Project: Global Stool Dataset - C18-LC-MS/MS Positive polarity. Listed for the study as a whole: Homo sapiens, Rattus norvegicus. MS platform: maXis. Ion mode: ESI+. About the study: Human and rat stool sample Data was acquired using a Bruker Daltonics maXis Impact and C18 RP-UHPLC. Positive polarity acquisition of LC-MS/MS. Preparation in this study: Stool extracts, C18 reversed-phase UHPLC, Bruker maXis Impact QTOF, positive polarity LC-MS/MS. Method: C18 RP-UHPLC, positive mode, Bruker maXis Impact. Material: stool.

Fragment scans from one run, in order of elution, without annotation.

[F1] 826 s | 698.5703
306.2774 (I=999)
307.2820 (I=421)
324.2889 (I=410)
339.2686 (I=229)
321.2536 (I=115)
308.2895 (I=113)
325.2903 (I=81)
235.1190 (I=78)
695.5218 (I=73)
309.7285 (I=66)
273.1984 (I=62)
531.3284 (I=60)
201.1703 (I=59)
696.5211 (I=59)
125.0954 (I=58)
342.2002 (I=57)
293.2157 (I=55)
279.2206 (I=55)
322.2579 (I=54)
331.1531 (I=54)
355.0672 (I=54)
243.1750 (I=53)

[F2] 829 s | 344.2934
344.2936 (I=999)
328.2619 (I=58)
149.0299 (I=54)
185.1760 (I=52)
184.8867 (I=50)
329.2678 (I=50)
207.1068 (I=50)
105.0393 (I=47)
213.1750 (I=47)
298.2473 (I=46)
324.3483 (I=46)
119.0539 (I=45)
274.0434 (I=43)
299.1986 (I=42)
194.0962 (I=41)
172.1618 (I=40)
217.1650 (I=40)
232.1960 (I=40)
269.7660 (I=39)
227.1743 (I=39)
328.0892 (I=39)
163.1384 (I=37)

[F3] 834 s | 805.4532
299.1378 (I=999)
489.3108 (I=171)
787.4368 (I=145)
300.1398 (I=113)
501.3190 (I=100)
285.1186 (I=90)
788.4515 (I=79)
399.2606 (I=78)
709.4785 (I=77)
288.0346 (I=76)
513.2267 (I=76)
317.9296 (I=70)
431.2764 (I=69)
301.1394 (I=66)
610.5411 (I=66)
297.1170 (I=64)
270.1450 (I=63)
301.8489 (I=63)
326.1623 (I=63)
363.1053 (I=63)
379.2691 (I=63)
443.3289 (I=63)

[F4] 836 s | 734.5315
734.5317 (I=999)
454.2926 (I=976)
455.2969 (I=280)
443.9654 (I=86)
457.3202 (I=86)
436.2827 (I=83)
412.2895 (I=81)
731.5556 (I=77)
582.5594 (I=76)
378.2711 (I=71)
429.6583 (I=70)
149.1319 (I=67)
330.8459 (I=66)
429.0363 (I=66)
412.2572 (I=65)
731.7878 (I=65)
158.9607 (I=64)
353.0477 (I=64)
339.2651 (I=63)
189.0014 (I=61)
321.2415 (I=61)
357.2766 (I=61)

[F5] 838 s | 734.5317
734.5315 (I=999)
454.2902 (I=539)
455.2921 (I=300)
732.5031 (I=216)
357.2802 (I=161)
455.3965 (I=133)
358.2978 (I=126)
451.2068 (I=125)
303.2423 (I=123)
388.2405 (I=115)
433.2792 (I=112)
201.0812 (I=110)
202.1707 (I=110)
250.1526 (I=107)
254.1961 (I=102)
731.5468 (I=101)
175.1506 (I=99)
259.0968 (I=99)
321.2592 (I=99)
584.1388 (I=99)
227.1025 (I=97)
389.2516 (I=97)

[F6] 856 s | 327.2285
327.2277 (I=999)
233.8986 (I=220)
243.8844 (I=146)
228.8944 (I=115)
215.8898 (I=106)
245.0262 (I=77)
230.8913 (I=70)
165.1117 (I=68)
325.2111 (I=66)
261.8958 (I=64)
192.8715 (I=63)
230.8641 (I=61)
187.2292 (I=58)
116.9668 (I=56)
115.9665 (I=55)
192.1624 (I=54)
202.8620 (I=52)
244.8924 (I=52)
173.0941 (I=51)
259.0134 (I=50)
209.1197 (I=49)
229.1709 (I=49)

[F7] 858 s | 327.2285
327.2281 (I=999)
325.2116 (I=270)
215.8875 (I=108)
233.8978 (I=105)
248.8996 (I=91)
217.8866 (I=88)
228.8900 (I=86)
115.9662 (I=80)
261.8940 (I=79)
240.8714 (I=70)
220.8722 (I=69)
117.0733 (I=64)
212.8797 (I=62)
225.0580 (I=62)
173.0052 (I=59)
241.8814 (I=56)
279.8154 (I=55)
251.9078 (I=55)
194.8683 (I=54)
230.1891 (I=52)
233.8618 (I=52)
189.0551 (I=52)

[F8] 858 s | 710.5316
710.5338 (I=999)
454.2913 (I=805)
455.2942 (I=265)
456.2967 (I=166)
179.1375 (I=105)
327.2400 (I=104)
287.1546 (I=89)
201.0782 (I=87)
427.1521 (I=87)
608.4159 (I=87)
389.2240 (I=86)
374.2378 (I=83)
429.2954 (I=83)
189.1270 (I=82)
626.3633 (I=81)
261.1612 (I=75)
279.2172 (I=74)
306.2088 (I=74)
491.3191 (I=74)
700.8427 (I=74)
289.0508 (I=72)
401.0695 (I=71)

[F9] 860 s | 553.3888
313.1808 (I=999)
553.3929 (I=654)
142.9389 (I=327)
314.1845 (I=219)
551.3483 (I=156)
262.2487 (I=118)
538.4243 (I=115)
233.2513 (I=111)
495.2794 (I=107)
157.1028 (I=101)
95.0783 (I=97)
283.2782 (I=95)
265.2536 (I=94)
111.1141 (I=92)
159.0446 (I=92)
309.1621 (I=92)
550.6143 (I=92)
135.1182 (I=90)
242.1597 (I=90)
419.1750 (I=90)
125.0929 (I=87)
150.0873 (I=85)

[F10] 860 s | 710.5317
710.5316 (I=999)
454.2902 (I=769)
455.2950 (I=421)
414.3053 (I=356)
339.2617 (I=235)
201.1629 (I=228)
327.2293 (I=218)
437.2852 (I=178)
188.1061 (I=170)
212.1263 (I=163)
336.2074 (I=163)
586.2880 (I=158)
624.4401 (I=158)
692.4277 (I=155)
193.1641 (I=153)
420.2094 (I=153)
291.2279 (I=150)
360.2172 (I=150)
413.0322 (I=150)
164.1512 (I=143)
591.4057 (I=143)
191.1440 (I=135)

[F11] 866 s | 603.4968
603.4941 (I=999)
321.2401 (I=271)
323.2533 (I=245)
601.4850 (I=221)
433.2791 (I=177)
471.3861 (I=161)
319.2185 (I=137)
109.1034 (I=135)
213.0444 (I=119)
206.8980 (I=117)
441.1469 (I=115)
405.3725 (I=113)
567.8193 (I=113)
341.3183 (I=111)
265.0529 (I=109)
303.2325 (I=109)
464.2408 (I=109)
164.1410 (I=103)
337.2725 (I=102)
443.4084 (I=102)
257.9781 (I=97)
297.9453 (I=97)

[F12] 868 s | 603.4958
603.4940 (I=999)
321.2423 (I=407)
323.2558 (I=133)
322.2462 (I=84)
601.4674 (I=82)
158.9720 (I=81)
189.1928 (I=78)
345.2075 (I=75)
530.7424 (I=74)
103.0362 (I=73)
553.2125 (I=68)
352.1594 (I=65)
584.3647 (I=64)
319.2247 (I=63)
344.7644 (I=63)
601.4356 (I=61)
210.1128 (I=60)
107.0782 (I=58)
176.0620 (I=58)
320.2241 (I=58)
434.2646 (I=56)
560.2193 (I=55)

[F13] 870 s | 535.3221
535.3269 (I=999)
408.7847 (I=259)
426.7965 (I=254)
363.7893 (I=248)
354.8091 (I=233)
453.7990 (I=193)
533.3350 (I=172)
291.8037 (I=157)
318.7954 (I=155)
280.8722 (I=136)
121.0992 (I=132)
424.8065 (I=131)
131.0902 (I=129)
319.7971 (I=123)
169.0180 (I=121)
174.8745 (I=121)
461.3333 (I=121)
489.8008 (I=119)
244.1592 (I=117)
336.8069 (I=117)
449.2374 (I=117)
238.7753 (I=114)

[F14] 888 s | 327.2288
327.2295 (I=999)
325.2142 (I=197)
186.2223 (I=184)
192.8777 (I=182)
238.8775 (I=180)
220.8703 (I=178)
233.8984 (I=168)
215.8907 (I=151)
228.8941 (I=135)
174.0082 (I=129)
126.9667 (I=124)
204.8627 (I=124)
117.9612 (I=122)
210.8853 (I=121)
243.8833 (I=121)
261.8934 (I=120)
194.8634 (I=114)
217.8848 (I=110)
204.8959 (I=102)
115.9605 (I=95)
227.1415 (I=90)
245.8794 (I=88)

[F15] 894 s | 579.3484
579.3485 (I=999)
265.2505 (I=210)
535.4098 (I=162)
164.9239 (I=139)
295.9828 (I=139)
142.9347 (I=131)
486.1080 (I=123)
327.2183 (I=120)
232.9055 (I=118)
119.9535 (I=116)
178.1253 (I=116)
287.1044 (I=114)
341.1863 (I=108)
576.4108 (I=108)
333.2256 (I=106)
487.3315 (I=106)
343.2186 (I=104)
153.1247 (I=102)
209.1975 (I=102)
224.0901 (I=102)
373.3427 (I=102)
533.4890 (I=102)

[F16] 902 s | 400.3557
400.3560 (I=999)
343.2221 (I=102)
398.3418 (I=95)
172.1333 (I=88)
173.1414 (I=85)
155.0221 (I=84)
309.9564 (I=84)
185.0140 (I=83)
131.9817 (I=82)
116.0713 (I=77)
272.1516 (I=77)
293.1071 (I=77)
331.2186 (I=77)
215.0561 (I=75)
229.1171 (I=74)
229.9814 (I=70)
285.2820 (I=70)
278.1922 (I=69)
311.2560 (I=69)
108.0927 (I=68)
133.9666 (I=68)
144.9957 (I=67)

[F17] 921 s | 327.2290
327.2285 (I=999)
115.9652 (I=189)
215.8884 (I=175)
116.9726 (I=165)
210.8837 (I=161)
235.8971 (I=141)
325.2134 (I=120)
202.8679 (I=117)
238.8785 (I=116)
234.9046 (I=105)
162.9385 (I=94)
233.9003 (I=93)
242.8719 (I=89)
217.8894 (I=88)
222.8611 (I=87)
187.2223 (I=83)
160.9928 (I=74)
245.8801 (I=73)
240.8764 (I=70)
180.9503 (I=68)
247.0281 (I=67)
261.8947 (I=63)

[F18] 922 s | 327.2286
327.2284 (I=999)
220.8665 (I=238)
243.8814 (I=199)
180.9451 (I=173)
217.8864 (I=168)
325.2140 (I=128)
212.8772 (I=125)
222.8618 (I=124)
215.8884 (I=122)
233.8999 (I=122)
235.8908 (I=115)
251.9093 (I=114)
210.8812 (I=111)
186.2230 (I=109)
263.8906 (I=104)
261.8955 (I=99)
192.8708 (I=97)
218.9698 (I=90)
182.9439 (I=84)
126.9652 (I=83)
134.9383 (I=81)
283.1672 (I=79)

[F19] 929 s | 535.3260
535.3288 (I=999)
318.8060 (I=220)
319.8005 (I=190)
408.7838 (I=188)
258.9179 (I=173)
243.8178 (I=152)
397.8126 (I=140)
191.1226 (I=135)
445.2819 (I=131)
190.8754 (I=129)
156.0385 (I=127)
294.7839 (I=121)
324.3666 (I=121)
408.8161 (I=121)
256.0759 (I=119)
464.3013 (I=116)
270.9594 (I=114)
282.1880 (I=112)
199.0571 (I=110)
238.0452 (I=110)
337.7991 (I=110)
128.1146 (I=108)

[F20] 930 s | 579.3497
579.3489 (I=999)
374.2386 (I=126)
189.0262 (I=119)
285.1273 (I=115)
344.2334 (I=114)
345.1966 (I=112)
195.0947 (I=105)
454.2227 (I=101)
177.0552 (I=100)
230.0447 (I=96)
325.2039 (I=94)
493.2339 (I=93)
513.9529 (I=93)
528.1038 (I=93)
158.9722 (I=91)
577.3995 (I=91)
577.3660 (I=87)
415.2859 (I=86)
276.9471 (I=77)
214.0788 (I=72)
283.1072 (I=72)
179.0604 (I=70)

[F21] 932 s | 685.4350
685.4305 (I=999)
497.3349 (I=81)
190.9414 (I=70)
624.7691 (I=70)
644.9119 (I=69)
166.0876 (I=62)
584.3511 (I=62)
212.0711 (I=60)
427.9177 (I=60)
641.4335 (I=59)
683.4520 (I=59)
496.9493 (I=57)
213.0187 (I=53)
627.4749 (I=50)
584.5144 (I=49)
569.2516 (I=48)
613.3005 (I=48)
650.6996 (I=48)
453.2576 (I=46)
146.0364 (I=42)
318.2208 (I=42)
320.8430 (I=42)

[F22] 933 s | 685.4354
685.4292 (I=999)
187.1154 (I=82)
214.1167 (I=81)
683.4357 (I=75)
97.0644 (I=73)
245.1107 (I=67)
470.4681 (I=67)
479.2131 (I=67)
554.3872 (I=67)
683.4843 (I=64)
682.4695 (I=62)
309.0539 (I=58)
642.2141 (I=58)
273.1430 (I=53)
158.9597 (I=51)
374.2886 (I=51)
489.8232 (I=51)
566.2251 (I=51)
288.9259 (I=49)
664.3748 (I=46)
437.2360 (I=42)
175.9594 (I=41)

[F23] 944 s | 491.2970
491.2972 (I=999)
488.3685 (I=177)
59.9776 (I=169)
158.9647 (I=169)
210.9927 (I=159)
470.1446 (I=159)
471.1669 (I=155)
184.9897 (I=152)
359.1395 (I=152)
187.0365 (I=150)
425.3105 (I=147)
243.0827 (I=142)
182.0036 (I=140)
475.2788 (I=140)
431.3166 (I=137)
195.0697 (I=132)
278.8759 (I=130)
315.2068 (I=130)
286.1522 (I=125)
323.2185 (I=122)
363.1512 (I=122)
489.3543 (I=122)

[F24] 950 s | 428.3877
428.3871 (I=999)
158.9646 (I=241)
426.2879 (I=93)
125.0174 (I=80)
185.0247 (I=78)
415.1885 (I=75)
170.9955 (I=73)
256.1871 (I=73)
413.3606 (I=69)
174.9929 (I=68)
380.1757 (I=66)
223.1004 (I=64)
255.0526 (I=64)
291.1230 (I=62)
169.0496 (I=60)
207.0126 (I=60)
161.0187 (I=58)
415.2371 (I=58)
342.2814 (I=57)
355.2623 (I=57)
398.1375 (I=57)
245.1883 (I=55)

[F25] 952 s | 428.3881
428.3881 (I=999)
59.0315 (I=102)
316.2073 (I=88)
114.0669 (I=84)
192.9654 (I=81)
371.2564 (I=80)
215.1037 (I=79)
289.1559 (I=79)
109.0993 (I=78)
304.1500 (I=78)
358.0853 (I=78)
213.0678 (I=75)
133.0617 (I=74)
148.0440 (I=71)
190.9055 (I=71)
385.1852 (I=71)
401.3328 (I=71)
426.1264 (I=71)
158.9646 (I=70)
337.1706 (I=68)
413.3720 (I=68)
292.1549 (I=67)

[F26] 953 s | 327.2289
327.2297 (I=999)
325.2146 (I=250)
210.8853 (I=174)
116.9711 (I=168)
238.8754 (I=164)
263.8947 (I=159)
215.8900 (I=148)
192.8752 (I=135)
261.8955 (I=134)
243.8832 (I=131)
158.9629 (I=129)
230.8715 (I=129)
220.8680 (I=113)
325.2767 (I=101)
244.8859 (I=100)
115.9645 (I=91)
232.8585 (I=86)
217.8805 (I=84)
128.9638 (I=81)
234.8916 (I=80)
194.8644 (I=78)
256.8919 (I=75)

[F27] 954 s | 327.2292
327.2283 (I=999)
243.8846 (I=227)
235.8911 (I=226)
215.8879 (I=201)
115.9643 (I=196)
192.8715 (I=196)
325.2141 (I=189)
117.9605 (I=169)
228.8935 (I=153)
263.8886 (I=129)
220.8702 (I=126)
261.8988 (I=125)
256.8909 (I=121)
114.9561 (I=117)
252.9098 (I=114)
238.8808 (I=103)
222.8613 (I=98)
234.9006 (I=89)
262.8979 (I=87)
217.8851 (I=82)
230.8682 (I=82)
109.0413 (I=75)

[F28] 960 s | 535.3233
535.3262 (I=999)
444.8073 (I=227)
273.7971 (I=216)
334.7990 (I=210)
125.0620 (I=183)
337.9926 (I=142)
533.3377 (I=136)
191.0485 (I=134)
426.7996 (I=134)
327.2263 (I=128)
175.0351 (I=126)
287.1485 (I=126)
453.7825 (I=124)
298.8901 (I=122)
246.1263 (I=120)
199.0571 (I=119)
312.1511 (I=119)
336.8063 (I=119)
318.7930 (I=115)
354.8116 (I=115)
435.2888 (I=115)
225.1748 (I=113)

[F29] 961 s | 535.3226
535.3221 (I=999)
133.0917 (I=155)
265.0988 (I=151)
322.1405 (I=147)
379.8043 (I=142)
449.2219 (I=140)
343.2203 (I=138)
192.0776 (I=134)
190.8976 (I=132)
494.3343 (I=130)
327.2229 (I=128)
177.0925 (I=126)
519.5878 (I=126)
140.0671 (I=124)
398.2016 (I=124)
286.9567 (I=121)
329.2612 (I=121)
337.8065 (I=121)
148.9599 (I=119)
317.1510 (I=119)
409.1964 (I=119)
142.9328 (I=117)

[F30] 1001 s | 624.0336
622.0291 (I=999)
540.0050 (I=171)
477.9882 (I=65)
558.0172 (I=56)
393.9698 (I=44)
475.9942 (I=34)
331.9531 (I=32)
624.0338 (I=28)
455.9844 (I=26)
413.9775 (I=25)
289.9419 (I=22)
125.9917 (I=22)
541.0092 (I=21)
351.9565 (I=20)
415.9734 (I=19)
391.9746 (I=13)
274.9281 (I=12)
311.9482 (I=12)
353.9545 (I=12)
395.9630 (I=11)
291.9407 (I=11)
245.9383 (I=11)

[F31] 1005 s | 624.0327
622.0293 (I=999)
540.0052 (I=122)
477.9873 (I=55)
558.0161 (I=55)
455.9860 (I=37)
415.9718 (I=32)
393.9683 (I=31)
475.9934 (I=26)
413.9760 (I=24)
541.0069 (I=24)
331.9531 (I=23)
624.0319 (I=23)
289.9448 (I=18)
351.9604 (I=12)
269.9395 (I=12)
329.9561 (I=11)
288.9310 (I=10)
353.9532 (I=10)

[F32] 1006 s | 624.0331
622.0291 (I=999)
540.0067 (I=140)
477.9860 (I=70)
475.9933 (I=53)
455.9875 (I=47)
393.9693 (I=36)
624.0311 (I=33)
558.0154 (I=32)
415.9698 (I=32)
331.9514 (I=24)
541.0052 (I=24)
413.9770 (I=22)
351.9598 (I=22)
267.9399 (I=18)
248.9768 (I=12)
349.9637 (I=11)
287.9451 (I=10)
457.9823 (I=10)
559.0231 (I=10)

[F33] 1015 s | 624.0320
622.0288 (I=999)
540.0049 (I=121)
558.0164 (I=53)
477.9898 (I=46)
475.9939 (I=36)
455.9858 (I=33)
624.0344 (I=33)
393.9703 (I=31)
413.9774 (I=29)
415.9723 (I=18)
351.9606 (I=17)
541.0073 (I=14)
331.9523 (I=13)
395.9675 (I=13)
333.9489 (I=12)
373.9613 (I=12)
289.9431 (I=11)
416.9583 (I=11)
311.9483 (I=11)
287.9501 (I=10)
